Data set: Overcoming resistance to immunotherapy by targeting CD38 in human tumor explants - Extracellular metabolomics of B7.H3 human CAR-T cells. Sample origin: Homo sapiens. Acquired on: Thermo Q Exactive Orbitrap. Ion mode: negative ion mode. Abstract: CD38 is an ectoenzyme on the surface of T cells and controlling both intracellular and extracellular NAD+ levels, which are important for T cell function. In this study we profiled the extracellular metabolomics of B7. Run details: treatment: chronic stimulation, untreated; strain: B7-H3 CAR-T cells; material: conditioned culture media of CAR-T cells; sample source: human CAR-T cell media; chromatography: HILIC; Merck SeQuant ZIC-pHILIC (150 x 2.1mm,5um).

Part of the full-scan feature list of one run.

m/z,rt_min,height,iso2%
555.155,8.94,1.5e6,-
231.051,8.94,1.5e6,-
194.049,8.94,1.3e6,-
316.026,8.94,1.2e6,-
213.017,8.94,7.2e5,-
248.068,8.94,6.1e5,-
303.035,8.94,5.2e5,-
82.954,8.96,2.4e6,-
237.124,8.96,1.1e6,-
343.088,8.96,1.0e6,-
159.066,8.96,6.9e5,-
137.024,8.96,5.1e5,-
449.109,8.96,4.6e5,-
214.049,8.98,1.7e6,-
321.003,8.98,1.6e6,-
215.114,8.98,1.6e6,-
364.056,8.98,1.2e6,-
84.951,8.98,8.5e5,-
165.025,8.98,6.4e5,-
269.013,9.00,2.8e6,-
164.983,9.00,1.3e6,-
165.028,9.00,1.1e6,-
263.057,9.00,5.3e5,-
345.104,9.02,1.7e6,-
309.063,9.02,1.6e6,-
268.017,9.02,8.1e5,-
348.073,9.02,6.6e5,-
72.993,9.02,6.4e5,-
298.114,9.02,5.8e5,-
307.114,9.04,2.7e6,-
383.100,9.04,2.2e6,-
197.807,9.04,1.9e6,-
222.998,9.04,1.8e6,-
331.088,9.04,1.7e6,-
335.042,9.04,1.5e6,-
195.810,9.04,1.5e6,-
84.009,9.04,1.3e6,-
391.087,9.04,1.2e6,-
368.088,9.04,1.1e6,-
92.047,9.04,1.0e6,-
336.062,9.04,1.0e6,-
373.044,9.04,9.7e5,-
199.804,9.04,8.5e5,-
162.077,9.04,6.9e5,-
320.062,9.04,6.2e5,-
345.067,9.04,5.2e5,-
171.006,9.04,5.1e5,-
310.124,9.04,3.9e5,-
88.274,9.04,3.3e5,-
84.770,9.04,3.2e5,-
310.114,9.06,2.8e6,-
527.122,9.06,2.5e6,-
112.051,9.06,1.7e6,-
540.141,9.06,1.7e6,-
181.071,9.06,1.5e6,-
227.115,9.06,1.5e6,-
526.126,9.06,1.2e6,-
449.076,9.06,1.1e6,-
268.103,9.06,1.1e6,-
179.019,9.06,1.1e6,-
311.061,9.06,7.6e5,-
177.040,9.06,7.2e5,-
387.059,9.06,6.9e5,-
122.061,9.06,6.7e5,-
371.099,9.06,6.5e5,-
479.084,9.06,6.2e5,-
365.071,9.06,4.5e5,-
532.155,9.08,1.7e6,-
159.029,9.08,1.3e6,-
172.061,9.08,9.6e5,-
191.037,9.08,6.3e5,-
307.047,9.08,4.9e5,-
87.045,9.08,4.4e5,-
138.019,9.08,3.7e5,-
311.037,9.09,2.1e6,-
164.071,9.09,1.9e6,-
264.072,9.09,1.2e6,-
176.071,9.09,1.1e6,-
135.045,9.09,1.1e6,-
107.035,9.09,5.7e5,-
212.020,9.09,5.0e5,-
309.102,9.09,3.6e5,-
427.060,9.09,3.2e5,-
121.050,9.09,3.2e5,-
202.072,9.09,3.0e5,-
268.067,9.09,2.9e5,-
141.019,9.11,1.4e6,-
317.024,9.11,1.3e6,-
111.008,9.11,1.3e6,-
425.062,9.11,1.2e6,-
112.040,9.11,8.9e5,-
287.057,9.11,7.5e5,-
187.022,9.11,6.9e5,-
148.043,9.11,6.4e5,-
194.045,9.11,6.1e5,-
457.063,9.11,4.5e5,-
156.066,9.11,4.4e5,-
176.038,9.11,4.0e5,-
218.040,9.11,3.2e5,-
235.045,9.13,2.8e6,-
492.103,9.13,9.5e5,-
153.017,9.13,7.2e5,-
341.108,9.13,6.7e5,-
255.071,9.13,6.7e5,-
207.050,9.13,4.8e5,-
239.076,9.13,3.6e5,-
158.061,9.13,3.5e5,-
330.051,9.15,2.4e6,-
73.029,9.15,1.9e6,-
72.993,9.15,1.3e6,-
249.024,9.15,1.2e6,-
141.017,9.15,9.7e5,-
159.030,9.15,9.0e5,-
299.097,9.15,5.7e5,-
116.972,9.15,4.9e5,-
233.043,9.15,4.6e5,-
425.075,9.15,4.6e5,-
139.003,9.15,4.2e5,-
204.056,9.15,3.8e5,-
208.934,9.15,3.3e5,-
81.034,9.15,3.1e5,-
166.050,9.15,3.0e5,-
169.050,9.15,2.6e5,-
463.091,9.15,2.4e5,-
293.009,9.17,1.9e6,-
115.040,9.17,1.6e6,-
116.071,9.17,1.5e6,-
151.984,9.17,1.1e6,-
293.051,9.17,1.0e6,-
409.025,9.17,7.1e5,-
455.084,9.17,6.4e5,-
221.012,9.17,5.8e5,-
155.035,9.17,5.3e5,-
377.072,9.17,4.5e5,-
239.022,9.17,4.3e5,-
167.035,9.17,3.9e5,-
136.040,9.17,3.7e5,-
461.073,9.17,3.7e5,-
278.980,9.17,3.7e5,-
138.056,9.17,3.4e5,-
103.040,9.17,3.2e5,-
157.014,9.17,2.9e5,-
546.171,9.19,1.5e6,-
335.061,9.19,1.3e6,-
148.991,9.19,1.2e6,-
445.082,9.19,1.1e6,-
381.084,9.19,7.1e5,-
385.115,9.19,6.0e5,-
351.110,9.19,5.1e5,-
193.035,9.19,4.6e5,-
325.058,9.19,3.9e5,-
139.040,9.19,3.8e5,-
168.066,9.19,3.6e5,-
109.029,9.19,3.5e5,-
154.050,9.19,3.5e5,-
181.050,9.19,3.3e5,-
151.061,9.19,3.3e5,-
381.101,9.19,3.2e5,-
423.094,9.19,2.8e5,-
170.996,9.19,2.5e5,-
435.093,9.19,2.4e5,-
554.158,9.21,2.2e6,-
97.029,9.21,1.8e6,-
205.052,9.21,1.5e6,-
227.064,9.21,8.5e5,-
453.105,9.21,8.1e5,-
435.077,9.21,7.6e5,-
282.064,9.21,6.3e5,-
127.040,9.21,5.7e5,-
155.994,9.21,5.5e5,-
391.068,9.21,4.8e5,-
86.033,9.21,4.5e5,-
444.086,9.21,4.3e5,-
263.040,9.21,3.8e5,-
365.135,9.21,3.8e5,-
101.021,9.21,3.1e5,-
249.061,9.21,2.6e5,-
245.030,9.23,1.7e6,-
350.077,9.23,1.4e6,-
239.064,9.23,1.1e6,-
300.120,9.23,1.0e6,-
395.099,9.23,9.9e5,-
321.079,9.23,9.2e5,-
86.024,9.23,6.4e5,-
416.178,9.23,6.0e5,-
395.083,9.23,5.8e5,-
425.110,9.23,4.2e5,-
471.078,9.23,3.8e5,-
397.079,9.23,3.6e5,-
481.100,9.23,3.0e5,-
137.940,9.23,2.5e5,-
535.155,9.25,9.4e5,-
227.103,9.25,9.3e5,-
255.232,9.25,9.1e5,-
371.071,9.25,8.2e5,-
175.061,9.25,7.4e5,-
281.027,9.25,7.2e5,-
322.082,9.25,6.5e5,-
123.008,9.25,5.5e5,-
335.094,9.25,5.3e5,-
511.110,9.25,3.8e5,-
394.079,9.25,3.6e5,-
126.019,9.25,3.1e5,-
406.079,9.25,2.9e5,-
223.045,9.25,2.9e5,-
80.965,9.25,2.8e5,-
365.089,9.25,2.8e5,-
360.010,9.25,2.7e5,-
145.031,9.25,2.6e5,-
347.107,9.25,2.6e5,-
323.078,9.27,2.2e6,-
91.040,9.27,1.3e6,-
145.108,9.27,1.1e6,-
371.083,9.27,8.1e5,-
98.024,9.27,7.8e5,-
332.114,9.27,4.7e5,-
336.093,9.27,3.8e5,-
403.102,9.27,2.9e5,-
333.110,9.29,2.5e6,-
378.084,9.29,9.5e5,-
495.163,9.29,9.4e5,-
121.029,9.29,8.7e5,-
275.088,9.29,6.7e5,-
356.149,9.29,4.3e5,-
433.079,9.29,4.3e5,-
539.121,9.29,4.1e5,-
481.147,9.29,4.0e5,-
127.046,9.29,3.9e5,-
567.118,9.29,3.7e5,-
649.215,9.29,3.6e5,-
309.109,9.29,3.3e5,-
566.122,9.29,3.2e5,-
377.088,9.29,3.2e5,-
117.035,9.29,3.2e5,-
129.032,9.29,2.7e5,-
183.035,9.29,2.7e5,-
382.103,9.30,2.5e6,-
109.040,9.30,1.8e6,-
320.067,9.30,1.5e6,-
329.087,9.30,1.2e6,-
101.072,9.30,1.1e6,-
361.006,9.30,1.1e6,-
333.063,9.30,9.6e5,-
349.077,9.30,7.6e5,-
459.169,9.30,7.4e5,-
245.077,9.30,7.1e5,-
319.026,9.30,6.5e5,-
507.126,9.30,6.2e5,-
361.058,9.30,5.1e5,-
247.093,9.30,3.9e5,-
162.056,9.30,3.3e5,-
335.078,9.30,3.2e5,-
497.136,9.30,3.2e5,-
307.084,9.30,3.0e5,-
153.066,9.30,2.8e5,-
448.125,9.30,2.7e5,-
233.030,9.30,2.6e5,-
151.040,9.30,2.6e5,-
229.044,9.30,2.5e5,-
152.035,9.30,2.4e5,-
291.130,9.32,1.8e6,-
481.163,9.32,1.5e6,-
125.035,9.32,1.1e6,-
165.019,9.32,8.2e5,-
449.121,9.32,8.1e5,-
188.104,9.32,7.6e5,-
181.038,9.32,6.7e5,-
218.066,9.32,6.5e5,-
217.082,9.32,5.4e5,-
362.089,9.32,5.2e5,-
458.125,9.32,4.6e5,-
359.071,9.32,4.0e5,-
259.056,9.32,3.6e5,-
135.056,9.32,2.6e5,-
294.179,9.32,2.6e5,-
124.040,9.34,1.7e6,-
100.040,9.34,1.3e6,-
145.109,9.34,1.0e6,-
395.063,9.34,7.0e5,-
145.043,9.34,7.0e5,-
183.017,9.34,6.7e5,-
454.136,9.34,5.3e5,-
289.067,9.34,4.4e5,-
726.841,9.34,3.6e5,-
163.113,9.34,3.5e5,-
277.037,9.34,3.4e5,-
285.094,9.34,2.9e5,-
291.083,9.34,2.7e5,-
244.093,9.34,2.6e5,-
99.045,9.36,1.2e6,-
294.993,9.36,9.8e5,-
299.024,9.36,5.6e5,-
372.970,9.36,5.1e5,-
293.997,9.36,3.5e5,-
115.076,9.36,2.9e5,-
460.109,9.36,2.5e5,-
128.048,9.36,2.5e5,-
82.030,9.38,2.4e6,-
362.077,9.38,2.4e6,-
292.058,9.38,1.6e6,-
311.109,9.38,9.0e5,-
267.047,9.38,8.7e5,-
319.078,9.38,7.6e5,-
337.088,9.38,6.1e5,-
189.040,9.38,5.7e5,-
257.077,9.38,5.0e5,-
203.067,9.38,4.2e5,-
277.114,9.38,2.5e5,-
165.066,9.38,2.5e5,-
142.998,9.40,2.8e6,-
176.056,9.40,5.7e5,-
242.012,9.40,5.5e5,-
157.123,9.40,4.0e5,-
467.148,9.40,3.8e5,-
131.053,9.40,3.4e5,-
175.048,9.40,3.3e5,-
315.071,9.40,3.1e5,-
210.982,9.40,2.7e5,-
283.263,9.40,2.5e5,-
445.090,9.40,2.4e5,-
130.998,9.42,1.3e6,-
383.046,9.42,1.2e6,-
343.076,9.42,9.4e5,-
348.062,9.42,8.4e5,-
374.053,9.42,8.2e5,-
131.040,9.42,7.1e5,-
208.985,9.42,6.4e5,-
365.036,9.42,4.5e5,-
450.105,9.42,3.9e5,-
271.003,9.42,3.8e5,-
377.053,9.42,3.4e5,-
303.052,9.42,2.8e5,-
318.050,9.42,2.8e5,-
390.048,9.42,2.4e5,-
226.996,9.44,2.6e6,36
300.039,9.44,1.1e6,-
329.031,9.44,1.0e6,-
319.047,9.44,9.7e5,-
126.056,9.44,8.2e5,-
305.062,9.44,5.6e5,-
189.004,9.44,4.9e5,-
278.042,9.44,4.5e5,-
391.051,9.44,3.7e5,-
164.035,9.44,3.4e5,-
453.132,9.44,3.2e5,-
442.119,9.44,3.1e5,-
429.047,9.44,2.9e5,-
189.076,9.44,2.6e5,-
255.113,9.44,2.6e5,-
273.041,9.44,2.5e5,-
285.081,9.46,1.7e6,-
95.025,9.46,1.1e6,-
278.051,9.46,7.8e5,-
323.073,9.46,7.3e5,-
132.043,9.46,7.1e5,-
345.026,9.46,7.0e5,-
253.001,9.46,6.7e5,-
322.021,9.46,6.0e5,-
123.056,9.46,4.5e5,-
344.043,9.46,3.5e5,-
321.013,9.46,3.3e5,-
373.057,9.46,3.1e5,-
301.055,9.46,2.7e5,-
153.028,9.48,2.4e6,-
339.056,9.48,2.2e6,-
201.021,9.48,1.5e6,-
329.060,9.48,1.4e6,-
373.038,9.48,1.1e6,-
346.046,9.48,1.0e6,-
333.026,9.48,9.9e5,-
309.046,9.48,9.2e5,-
278.001,9.48,7.7e5,-
170.993,9.48,7.4e5,-
111.020,9.48,7.0e5,-
325.041,9.48,6.7e5,-
222.043,9.48,6.5e5,-
357.026,9.48,5.8e5,-
307.030,9.48,4.6e5,-
355.051,9.48,4.6e5,-
188.019,9.48,4.2e5,-
200.024,9.48,4.0e5,-
432.672,9.48,2.9e5,-
344.031,9.48,2.8e5,-
157.050,9.48,2.8e5,-
157.014,9.48,2.7e5,-
389.033,9.48,2.7e5,-
328.035,9.48,2.6e5,-
507.078,9.48,2.5e5,-
452.095,9.50,1.2e6,14
335.042,9.50,9.5e5,-
356.975,9.50,9.2e5,-
341.072,9.50,5.1e5,-
437.019,9.50,4.9e5,-
323.028,9.50,4.6e5,-
372.030,9.50,4.5e5,-
334.046,9.50,3.5e5,-
332.030,9.50,2.9e5,-
355.979,9.50,2.8e5,-
327.056,9.50,2.6e5,-
175.017,9.51,2.4e6,-
